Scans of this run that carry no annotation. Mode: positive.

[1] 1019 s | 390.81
**very strong [>50%]** 148.85, 166.67, 278.62
**strong [15-50%]** 260.39
**medium [4-15%]** 162.98, 180.66

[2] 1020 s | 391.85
**very strong [>50%]** 148.86, 278.59
**strong [15-50%]** 166.65, 260.42
**medium [4-15%]** 112.54, 180.59, 259.35

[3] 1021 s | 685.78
**very strong [>50%]** 428.76, 429.79
**strong [15-50%]** 358.35, 430.72
**medium [4-15%]** 354.74, 355.87, 359.45, 360.49, 371.99, 445.75, 460.29, 461.47, 667.56
**weak [<4%]** 298.47, 356.94, 372.79, 386.11

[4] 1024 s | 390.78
**very strong [>50%]** 148.85, 166.63, 278.64
**medium [4-15%]** 162.91, 180.55, 259.94, 260.58
**weak [<4%]** 112.48

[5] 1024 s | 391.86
**very strong [>50%]** 148.88, 260.32, 278.62
**strong [15-50%]** 166.68
**medium [4-15%]** 112.56, 180.65
**weak [<4%]** 162.83

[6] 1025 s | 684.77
**very strong [>50%]** 428.78
**strong [15-50%]** 358.37, 429.76
**medium [4-15%]** 354.73, 359.43, 428.03, 460.26
**weak [<4%]** 372.10, 444.60

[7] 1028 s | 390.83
**very strong [>50%]** 148.86, 166.69, 278.63
**strong [15-50%]** 260.33
**medium [4-15%]** 112.53, 162.83, 180.54

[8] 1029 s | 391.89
**very strong [>50%]** 148.86, 278.64
**strong [15-50%]** 166.61, 260.43
**medium [4-15%]** 112.55, 180.68, 259.68

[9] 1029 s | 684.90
**very strong [>50%]** 428.78
**strong [15-50%]** 358.43, 429.78
**medium [4-15%]** 354.81, 359.56, 372.56, 444.63, 460.43
**weak [<4%]** 298.58, 461.36, 666.55

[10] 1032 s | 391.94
**very strong [>50%]** 148.85, 278.66
**strong [15-50%]** 166.69, 260.45
**medium [4-15%]** 162.78, 259.59

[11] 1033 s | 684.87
**very strong [>50%]** 428.75
**strong [15-50%]** 358.40, 429.82
**medium [4-15%]** 354.76, 359.46, 460.26
**weak [<4%]** 238.29, 298.75, 372.38

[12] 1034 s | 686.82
**very strong [>50%]** 430.74
**strong [15-50%]** 360.49, 428.79, 429.79
**medium [4-15%]** 354.89, 355.74, 356.68, 358.57, 359.58, 361.46, 431.68, 460.74, 461.65, 462.62, 668.66
**weak [<4%]** 238.50, 300.71, 357.71, 372.58, 446.85

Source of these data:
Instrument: LCQ Advantage
Preparation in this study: Culture extracts fractionated into seven fractions (A-G), each run in triplicate; LC-MS/MS on an LCQ Advantage ion trap.
Run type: medium control
Treatment: taurolithocholic acid (TLCA)
Study: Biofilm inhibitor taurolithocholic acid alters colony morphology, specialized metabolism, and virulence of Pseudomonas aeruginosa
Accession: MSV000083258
